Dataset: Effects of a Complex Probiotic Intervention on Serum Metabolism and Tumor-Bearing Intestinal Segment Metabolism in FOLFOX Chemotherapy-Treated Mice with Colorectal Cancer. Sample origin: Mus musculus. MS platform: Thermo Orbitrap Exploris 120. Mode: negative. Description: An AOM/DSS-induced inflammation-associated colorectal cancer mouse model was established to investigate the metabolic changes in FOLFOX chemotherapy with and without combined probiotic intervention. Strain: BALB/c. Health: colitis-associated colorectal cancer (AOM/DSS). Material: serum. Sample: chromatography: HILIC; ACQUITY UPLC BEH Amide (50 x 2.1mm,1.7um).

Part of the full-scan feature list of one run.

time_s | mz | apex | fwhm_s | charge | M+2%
224 | 481.007 | 6.6e4 | 3 | - | -
224 | 668.088 | 5.5e4 | 4 | - | -
224 | 217.029 | 4.9e4 | 3 | - | -
224 | 202.071 | 4.6e4 | 4 | - | -
224 | 283.029 | 4.6e4 | 4 | - | -
224 | 588.151 | 4.4e4 | 3 | - | -
224 | 305.067 | 4.2e4 | 5 | - | -
224 | 245.113 | 3.7e4 | 4 | - | -
224 | 567.054 | 3.3e4 | 3 | - | -
224 | 280.103 | 2.8e4 | 6 | - | -
224 | 563.010 | 2.6e4 | 3 | - | -
224 | 220.007 | 2.4e4 | 19 | - | -
225 | 313.112 | 1.7e6 | 3 | 1 | -
225 | 171.006 | 1.1e6 | 3 | - | -
225 | 318.095 | 9.7e5 | 3 | - | -
225 | 284.098 | 9.6e5 | 3 | - | -
225 | 298.113 | 9.4e5 | 3 | 1 | -
225 | 573.218 | 9.1e5 | 2 | - | -
225 | 256.095 | 7.9e5 | 3 | - | -
225 | 402.163 | 7.6e5 | 3 | 1 | -
225 | 127.051 | 5.6e5 | 3 | - | -
225 | 428.108 | 5.3e5 | 2 | - | -
225 | 253.008 | 4.1e5 | 3 | 1 | -
225 | 319.089 | 3.7e5 | 3 | 1 | -
225 | 398.119 | 3.6e5 | 3 | 1 | -
225 | 182.022 | 3.4e5 | 3 | - | -
225 | 197.021 | 3.3e5 | 3 | - | -
225 | 227.064 | 2.9e5 | 9 | - | -
225 | 164.038 | 2.7e5 | 3 | - | -
225 | 135.029 | 2.6e5 | 3 | - | -
225 | 195.050 | 2.3e5 | 3 | - | -
225 | 74.024 | 2.1e5 | 3 | - | -
225 | 103.040 | 2.0e5 | 4 | - | -
225 | 128.035 | 2.0e5 | 3 | - | -
225 | 123.902 | 1.7e5 | 4 | - | -
225 | 154.062 | 1.7e5 | 3 | - | -
225 | 192.988 | 1.6e5 | 3 | - | -
225 | 344.101 | 1.6e5 | 3 | - | -
225 | 480.122 | 1.3e5 | 3 | - | -
225 | 399.004 | 1.2e5 | 3 | - | -
225 | 113.024 | 1.1e5 | 3 | - | -
225 | 146.059 | 1.1e5 | 3 | - | -
225 | 133.014 | 9.8e4 | 4 | - | -
225 | 303.061 | 9.8e4 | 3 | - | -
225 | 112.985 | 9.1e4 | 3 | - | -
225 | 339.056 | 8.7e4 | 3 | - | -
225 | 566.169 | 8.7e4 | 3 | - | -
225 | 311.108 | 8.5e4 | 3 | - | -
225 | 165.040 | 8.1e4 | 4 | - | -
225 | 173.092 | 7.5e4 | 3 | - | -
225 | 484.166 | 7.3e4 | 3 | - | -
225 | 332.089 | 7.0e4 | 3 | - | -
225 | 338.097 | 6.7e4 | 4 | - | -
225 | 236.105 | 6.6e4 | 5 | - | -
225 | 221.154 | 6.6e4 | 4 | - | -
225 | 420.102 | 6.2e4 | 3 | - | -
225 | 203.103 | 6.2e4 | 3 | - | -
225 | 163.024 | 6.2e4 | 3 | - | -
225 | 506.149 | 6.0e4 | 3 | - | -
225 | 279.024 | 6.0e4 | 3 | - | -
225 | 375.152 | 5.8e4 | 3 | - | -
225 | 98.024 | 5.2e4 | 4 | - | -
225 | 562.124 | 5.2e4 | 3 | - | -
225 | 114.019 | 5.1e4 | 3 | - | -
225 | 283.256 | 5.0e4 | 13 | - | -
225 | 85.029 | 5.0e4 | 3 | - | -
225 | 203.093 | 4.9e4 | 3 | - | -
225 | 200.032 | 4.6e4 | 4 | - | -
225 | 111.020 | 4.6e4 | 4 | - | -
225 | 87.008 | 4.5e4 | 3 | - | -
225 | 75.008 | 4.4e4 | 4 | - | -
225 | 648.172 | 4.1e4 | 3 | - | -
225 | 109.040 | 4.0e4 | 3 | - | -
225 | 105.019 | 3.9e4 | 4 | - | -
225 | 259.090 | 3.8e4 | 4 | - | -
225 | 157.087 | 3.3e4 | 7 | - | -
225 | 256.980 | 3.2e4 | 3 | - | -
225 | 220.178 | 3.1e4 | 6 | - | -
225 | 177.040 | 3.0e4 | 4 | - | -
225 | 112.040 | 3.0e4 | 7 | - | -
225 | 257.938 | 3.0e4 | 5 | - | -
225 | 207.003 | 3.0e4 | 3 | - | -
225 | 159.029 | 2.9e4 | 4 | - | -
225 | 672.133 | 2.9e4 | 3 | - | -
225 | 205.159 | 2.8e4 | 6 | - | -
225 | 142.998 | 2.8e4 | 4 | - | -
225 | 322.112 | 2.8e4 | 3 | - | -
225 | 246.013 | 2.8e4 | 7 | - | -
225 | 110.024 | 2.5e4 | 4 | - | -
225 | 116.035 | 2.4e4 | 5 | - | -
225 | 335.079 | 2.4e4 | 6 | - | -
225 | 271.227 | 2.3e4 | 7 | - | -
225 | 173.104 | 2.1e4 | 26 | - | -
225 | 199.133 | 2.1e4 | 4 | - | -
225 | 209.045 | 2.0e4 | 8 | - | -
225 | 155.046 | 2.0e4 | 3 | - | -
225 | 118.992 | 1.9e4 | 7 | - | -
225 | 143.107 | 1.9e4 | 6 | - | -
226 | 89.024 | 1.2e6 | 3 | 1 | -
226 | 272.085 | 9.7e5 | 3 | 1 | -
226 | 302.100 | 6.7e5 | 3 | 1 | -
226 | 193.035 | 6.7e5 | 3 | 1 | -
226 | 131.046 | 6.1e5 | 3 | - | -
226 | 210.053 | 5.9e5 | 3 | - | -
226 | 73.029 | 5.6e5 | 3 | - | -
226 | 286.101 | 4.1e5 | 3 | 1 | -
226 | 303.232 | 3.7e5 | 28 | 1 | -
226 | 203.028 | 3.6e5 | 14 | 1 | -
226 | 187.108 | 3.4e5 | 3 | - | -
226 | 99.008 | 3.0e5 | 3 | - | -
226 | 131.035 | 3.0e5 | 3 | - | -
226 | 228.063 | 2.9e5 | 3 | - | -
226 | 299.096 | 2.6e5 | 3 | - | -
226 | 167.043 | 2.4e5 | 7 | - | -
226 | 103.003 | 2.2e5 | 4 | - | -
226 | 274.990 | 1.2e5 | 3 | - | -
226 | 327.232 | 1.1e5 | 110 | - | -
226 | 245.074 | 1.0e5 | 3 | - | -
226 | 102.027 | 8.8e4 | 3 | - | -
226 | 120.038 | 8.8e4 | 2 | - | -
226 | 94.980 | 8.3e4 | 4 | - | -
226 | 285.070 | 8.2e4 | 2 | - | -
226 | 231.059 | 7.8e4 | 3 | - | -
226 | 168.077 | 7.1e4 | 3 | - | -
226 | 113.035 | 7.0e4 | 3 | - | -
226 | 147.029 | 6.4e4 | 4 | - | -
226 | 234.998 | 5.9e4 | 3 | - | -
226 | 129.019 | 5.8e4 | 5 | - | -
226 | 388.148 | 5.7e4 | 2 | - | -
226 | 504.083 | 5.5e4 | 3 | - | -
226 | 586.086 | 5.4e4 | 4 | - | -
226 | 249.025 | 5.3e4 | 10 | - | -
226 | 71.014 | 5.2e4 | 3 | - | -
226 | 90.009 | 5.0e4 | 3 | - | -
226 | 224.069 | 5.0e4 | 3 | - | -
226 | 241.043 | 4.4e4 | 3 | - | -
226 | 115.040 | 4.0e4 | 4 | - | -
226 | 240.041 | 3.1e4 | 6 | - | -
226 | 174.992 | 2.9e4 | 23 | - | -
226 | 360.068 | 2.8e4 | 3 | - | -
226 | 413.104 | 2.8e4 | 3 | - | -
226 | 418.324 | 2.6e4 | 7 | - | -
226 | 191.055 | 2.5e4 | 6 | - | -
226 | 101.060 | 2.4e4 | 4 | - | -
226 | 352.212 | 2.1e4 | 10 | - | -
226 | 222.069 | 2.0e4 | 7 | - | -
226 | 563.169 | 1.9e4 | 5 | - | -
226 | 189.012 | 5.5e5 | 6 | 1 | -
226 | 188.056 | 3.8e5 | 2 | - | -
226 | 216.023 | 2.6e5 | 9 | - | -
226 | 201.996 | 1.7e5 | 4 | - | -
226 | 200.056 | 1.1e5 | 3 | - | -
226 | 258.070 | 6.4e4 | 4 | - | -
226 | 278.012 | 6.1e4 | 4 | - | -
226 | 206.021 | 5.8e4 | 3 | - | -
226 | 319.026 | 5.3e4 | 6 | - | -
226 | 186.038 | 3.8e4 | 9 | - | -
226 | 239.039 | 3.3e4 | 6 | - | -
226 | 231.035 | 3.2e4 | 6 | - | -
226 | 204.077 | 2.9e4 | 7 | - | -
226 | 378.152 | 2.0e4 | 8 | - | -
226 | 292.015 | 1.9e4 | 11 | - | -
226 | 361.073 | 1.9e4 | 6 | - | -
227 | 425.122 | 5.2e4 | 29 | - | -
227 | 330.031 | 3.5e4 | 26 | - | -
228 | 121.032 | 5.6e5 | 4 | - | -
228 | 142.051 | 8.3e4 | 4 | - | -
228 | 418.119 | 4.7e4 | 3 | - | -
228 | 511.029 | 2.1e4 | 5 | - | -
228 | 509.020 | 2.0e4 | 5 | - | -
229 | 214.048 | 6.2e5 | 3 | 1 | -
229 | 104.035 | 1.7e5 | 5 | - | -
230 | 174.040 | 4.8e5 | 3 | - | -
231 | 404.104 | 2.0e5 | 5 | 1 | -
231 | 256.091 | 7.3e4 | 10 | - | -
231 | 401.129 | 6.8e4 | 3 | - | -
231 | 342.139 | 4.2e4 | 6 | - | -
231 | 196.070 | 3.2e4 | 8 | - | -
231 | 278.073 | 2.9e4 | 10 | - | -
231 | 360.076 | 2.5e4 | 9 | - | -
231 | 341.109 | 2.3e4 | 5 | - | -
231 | 442.079 | 2.0e4 | 7 | - | -
231 | 524.081 | 1.9e4 | 4 | - | -
232 | 174.088 | 4.5e5 | 8 | 1 | -
232 | 259.065 | 1.9e5 | 8 | 1 | -
232 | 367.104 | 1.7e5 | 3 | - | -
232 | 131.082 | 1.4e5 | 8 | 1 | -
232 | 118.051 | 1.2e5 | 8 | - | -
232 | 366.108 | 5.1e4 | 3 | - | -
232 | 320.047 | 2.1e4 | 19 | - | -
233 | 152.059 | 6.1e5 | 3 | - | -
233 | 146.046 | 5.5e5 | 5 | 1 | -
233 | 237.083 | 8.0e4 | 6 | - | -
233 | 624.144 | 5.1e4 | 3 | - | -
233 | 281.240 | 3.2e4 | 6 | - | -
233 | 173.056 | 2.3e4 | 5 | - | -
233 | 321.094 | 2.3e4 | 3 | - | -
233 | 371.119 | 2.2e4 | 3 | - | -
233 | 349.137 | 2.1e4 | 3 | - | -
233 | 314.097 | 2.1e4 | 4 | - | -
233 | 237.037 | 9.2e4 | 3 | - | -
233 | 231.023 | 8.4e4 | 4 | - | -
233 | 307.114 | 5.4e4 | 5 | - | -
233 | 256.044 | 4.2e4 | 5 | - | -
233 | 250.030 | 4.0e4 | 6 | - | -
233 | 168.027 | 2.9e4 | 4 | - | -
233 | 365.058 | 2.8e4 | 3 | - | -
233 | 338.047 | 2.7e4 | 4 | - | -
233 | 343.077 | 2.1e4 | 3 | - | -
233 | 343.123 | 2.0e4 | 3 | - | -
233 | 160.025 | 2.0e4 | 2 | - | -
234 | 332.033 | 2.2e4 | 5 | - | -
237 | 141.017 | 1.2e6 | 3 | - | -
237 | 300.085 | 2.1e5 | 2 | - | -
238 | 321.063 | 4.9e4 | 6 | - | -
238 | 217.082 | 3.1e4 | 6 | - | -
239 | 141.017 | 1.0e6 | 8 | - | -
239 | 426.960 | 3.7e4 | 19 | - | -
240 | 508.963 | 3.1e4 | 12 | - | -
240 | 466.953 | 1.9e4 | 19 | - | -
241 | 239.114 | 9.1e4 | 5 | - | -
241 | 132.030 | 7.2e4 | 4 | - | -
241 | 386.032 | 5.0e4 | 3 | - | -
241 | 324.092 | 2.8e4 | 4 | - | -
241 | 590.966 | 2.2e4 | 12 | - | -
242 | 162.939 | 4.1e4 | 19 | - | -
242 | 360.989 | 2.4e4 | 12 | - | -
242 | 442.992 | 2.3e4 | 13 | - | -
242 | 463.011 | 2.0e4 | 17 | - | -
243 | 232.978 | 3.0e4 | 20 | - | -
243 | 247.093 | 2.0e4 | 4 | - | -
244 | 133.014 | 3.6e5 | 5 | - | -
244 | 225.099 | 1.2e5 | 4 | - | -
244 | 162.030 | 4.5e4 | 14 | - | -
244 | 167.931 | 3.4e4 | 19 | - | -
244 | 146.959 | 2.9e4 | 7 | - | -
244 | 237.950 | 2.4e4 | 12 | - | -
244 | 381.008 | 2.2e4 | 19 | - | -
245 | 173.957 | 2.2e4 | 19 | - | -
247 | 288.948 | 6.9e5 | 3 | - | -
247 | 203.067 | 3.9e4 | 5 | - | -
247 | 97.959 | 6.4e5 | 3 | - | -
247 | 197.922 | 7.4e4 | 3 | - | -
247 | 143.034 | 7.0e4 | 15 | - | -
247 | 90.009 | 6.7e4 | 5 | - | -
247 | 196.910 | 6.6e4 | 4 | - | -
247 | 147.946 | 6.2e4 | 6 | - | -
247 | 111.020 | 5.7e4 | 6 | - | -
247 | 99.008 | 4.3e4 | 7 | - | -
247 | 316.856 | 4.3e4 | 3 | - | -
247 | 234.903 | 4.2e4 | 4 | - | -
247 | 199.170 | 3.2e4 | 8 | - | -
247 | 158.989 | 3.0e4 | 7 | - | -
247 | 160.061 | 2.8e4 | 7 | - | -
247 | 271.227 | 2.7e4 | 9 | - | -
247 | 110.024 | 2.7e4 | 8 | - | -
247 | 101.060 | 2.7e4 | 6 | - | -
247 | 149.944 | 2.6e4 | 6 | - | -
247 | 103.956 | 2.3e4 | 9 | - | -
247 | 136.991 | 2.2e4 | 6 | - | -
247 | 199.133 | 2.2e4 | 16 | - | -
248 | 141.016 | 1.7e6 | 5 | - | -
248 | 89.024 | 1.6e6 | 4 | 1 | -
248 | 195.926 | 1.5e6 | 3 | - | -
248 | 236.883 | 1.4e6 | 3 | - | -
248 | 336.857 | 1.3e6 | 4 | - | -
248 | 176.916 | 1.1e6 | 3 | - | -
248 | 254.893 | 9.6e5 | 3 | - | -
248 | 456.807 | 8.0e5 | 3 | - | -
248 | 259.838 | 5.5e5 | 3 | - | -
248 | 314.876 | 4.6e5 | 3 | - | -
248 | 472.780 | 4.5e5 | 3 | - | -
248 | 352.831 | 3.5e5 | 3 | - | -
248 | 292.894 | 3.3e5 | 3 | - | -
248 | 232.882 | 3.3e5 | 3 | - | -
248 | 118.942 | 2.7e5 | 5 | - | -
248 | 73.029 | 2.4e5 | 5 | - | -
248 | 103.040 | 2.4e5 | 7 | - | -
248 | 434.826 | 2.4e5 | 3 | - | -
248 | 179.882 | 2.2e5 | 3 | - | -
248 | 218.904 | 2.1e5 | 3 | - | -
248 | 238.879 | 2.0e5 | 3 | - | -
248 | 330.839 | 1.8e5 | 3 | - | -
248 | 198.918 | 1.7e5 | 3 | - | -
248 | 338.852 | 1.7e5 | 3 | - | -
248 | 130.087 | 1.6e5 | 8 | - | -
248 | 198.927 | 1.6e5 | 3 | - | -
248 | 88.040 | 1.5e5 | 5 | - | -
248 | 123.902 | 1.4e5 | 5 | - | -
248 | 458.802 | 1.3e5 | 3 | - | -
248 | 112.051 | 1.2e5 | 7 | - | -
248 | 474.777 | 1.1e5 | 3 | - | -
248 | 178.912 | 1.1e5 | 3 | - | -
248 | 594.726 | 1.0e5 | 3 | - | -
248 | 354.828 | 9.6e4 | 3 | - | -
248 | 251.867 | 8.6e4 | 4 | - | -
248 | 260.838 | 8.2e4 | 3 | - | -
248 | 178.962 | 8.1e4 | 5 | - | -
248 | 71.014 | 7.6e4 | 5 | - | -
248 | 294.886 | 7.1e4 | 3 | - | -
248 | 125.899 | 6.3e4 | 5 | - | -
248 | 254.220 | 5.8e4 | 5 | - | -
248 | 102.056 | 5.7e4 | 6 | - | -
248 | 131.082 | 5.2e4 | 5 | - | -
248 | 87.008 | 5.0e4 | 6 | - | -
248 | 261.835 | 4.9e4 | 3 | - | -
248 | 683.099 | 4.6e4 | 7 | - | -
248 | 437.289 | 4.5e4 | 6 | - | -
248 | 75.008 | 4.4e4 | 5 | - | -
248 | 115.040 | 4.0e4 | 9 | - | -
248 | 119.035 | 3.9e4 | 15 | - | -
248 | 256.960 | 3.6e4 | 5 | - | -
248 | 112.040 | 3.6e4 | 5 | - | -
248 | 220.178 | 3.1e4 | 5 | - | -
248 | 157.123 | 3.0e4 | 9 | - | -
248 | 299.258 | 2.9e4 | 6 | - | -
248 | 270.251 | 2.7e4 | 7 | - | -
248 | 134.047 | 2.6e4 | 3 | - | -
248 | 162.982 | 2.5e4 | 6 | - | -
248 | 109.040 | 2.3e4 | 5 | - | -
248 | 111.000 | 2.0e4 | 11 | - | -
248 | 74.024 | 2.0e4 | 5 | - | -
249 | 101.024 | 5.1e5 | 5 | - | -
249 | 576.756 | 4.3e5 | 4 | - | -
249 | 196.885 | 3.5e5 | 4 | - | -
249 | 592.730 | 3.2e5 | 4 | - | -
249 | 158.993 | 2.9e5 | 7 | - | -
249 | 116.071 | 2.1e5 | 7 | - | -
249 | 712.678 | 1.8e5 | 4 | - | -
249 | 696.704 | 1.8e5 | 3 | - | -
249 | 488.754 | 1.1e5 | 3 | - | -
249 | 112.985 | 8.4e4 | 7 | - | -
249 | 113.024 | 8.2e4 | 9 | - | -
249 | 690.690 | 7.9e4 | 3 | - | -
249 | 608.703 | 7.9e4 | 3 | - | -
249 | 728.652 | 7.3e4 | 3 | - | -
249 | 281.240 | 5.4e4 | 6 | - | -
249 | 674.722 | 5.3e4 | 3 | - | -
249 | 122.024 | 4.9e4 | 9 | - | -
249 | 125.024 | 4.1e4 | 9 | - | -
249 | 315.859 | 3.1e4 | 4 | - | -
249 | 129.055 | 3.1e4 | 8 | - | -
249 | 130.051 | 3.0e4 | 8 | - | -
249 | 298.246 | 2.6e4 | 8 | - | -
249 | 286.971 | 2.4e4 | 5 | - | -
249 | 135.045 | 2.0e4 | 13 | - | -
250 | 330.891 | 4.8e5 | 3 | - | -
250 | 304.981 | 4.7e5 | 2 | - | -
250 | 253.913 | 4.3e5 | 3 | - | -
250 | 254.910 | 3.9e5 | 3 | - | -
250 | 270.925 | 3.6e5 | 2 | - | -
250 | 274.104 | 2.4e5 | 4 | 1 | -
250 | 348.901 | 2.0e5 | 3 | - | -
250 | 207.014 | 1.5e5 | 5 | - | -
250 | 238.891 | 1.1e5 | 6 | - | -
250 | 392.922 | 1.1e5 | 5 | - | -
250 | 314.945 | 9.3e4 | 5 | - | -
250 | 298.915 | 8.1e4 | 5 | - | -
250 | 391.926 | 7.4e4 | 5 | - | -
250 | 614.711 | 7.3e4 | 5 | - | -
250 | 114.056 | 6.2e4 | 15 | - | -
250 | 138.970 | 5.4e4 | 5 | - | -
250 | 356.887 | 5.3e4 | 4 | - | -
250 | 372.071 | 4.7e4 | 3 | - | -
250 | 105.989 | 3.6e4 | 10 | - | -
250 | 313.949 | 3.5e4 | 5 | - | -
250 | 287.952 | 1.8e6 | 4 | - | -
250 | 366.926 | 1.6e6 | 3 | 1 | 9
250 | 289.948 | 8.1e5 | 4 | 1 | -
250 | 348.915 | 8.0e5 | 3 | 1 | 8
250 | 330.996 | 7.4e5 | 4 | 1 | 5
250 | 269.942 | 6.4e5 | 3 | - | -
250 | 272.882 | 6.4e5 | 4 | - | -
250 | 290.945 | 4.6e5 | 4 | - | -
250 | 198.953 | 4.2e5 | 4 | - | -
250 | 312.855 | 3.9e5 | 5 | - | -
250 | 365.930 | 3.7e5 | 3 | - | -
250 | 271.938 | 3.1e5 | 3 | 1 | -
250 | 312.985 | 2.7e5 | 3 | - | -
250 | 314.964 | 2.7e5 | 2 | - | -
250 | 310.854 | 2.7e5 | 3 | - | -
250 | 309.855 | 2.5e5 | 5 | - | -
250 | 390.832 | 2.5e5 | 3 | - | -
250 | 135.029 | 2.3e5 | 3 | - | -
250 | 177.003 | 2.2e5 | 5 | - | -
250 | 444.903 | 2.2e5 | 3 | 1 | -
250 | 306.856 | 2.1e5 | 5 | - | -
250 | 347.919 | 1.9e5 | 3 | - | -
250 | 260.872 | 1.9e5 | 7 | - | -
250 | 329.999 | 1.8e5 | 4 | - | -
250 | 372.970 | 1.7e5 | 2 | - | -
250 | 384.833 | 1.7e5 | 2 | - | -
250 | 240.870 | 1.7e5 | 3 | - | -
250 | 272.935 | 1.7e5 | 3 | - | -
250 | 388.832 | 1.7e5 | 2 | - | -
250 | 408.973 | 1.6e5 | 3 | - | -
250 | 387.832 | 1.6e5 | 2 | - | -
250 | 311.855 | 1.5e5 | 3 | - | -
250 | 220.939 | 1.4e5 | 5 | - | -
250 | 273.882 | 1.4e5 | 3 | - | -
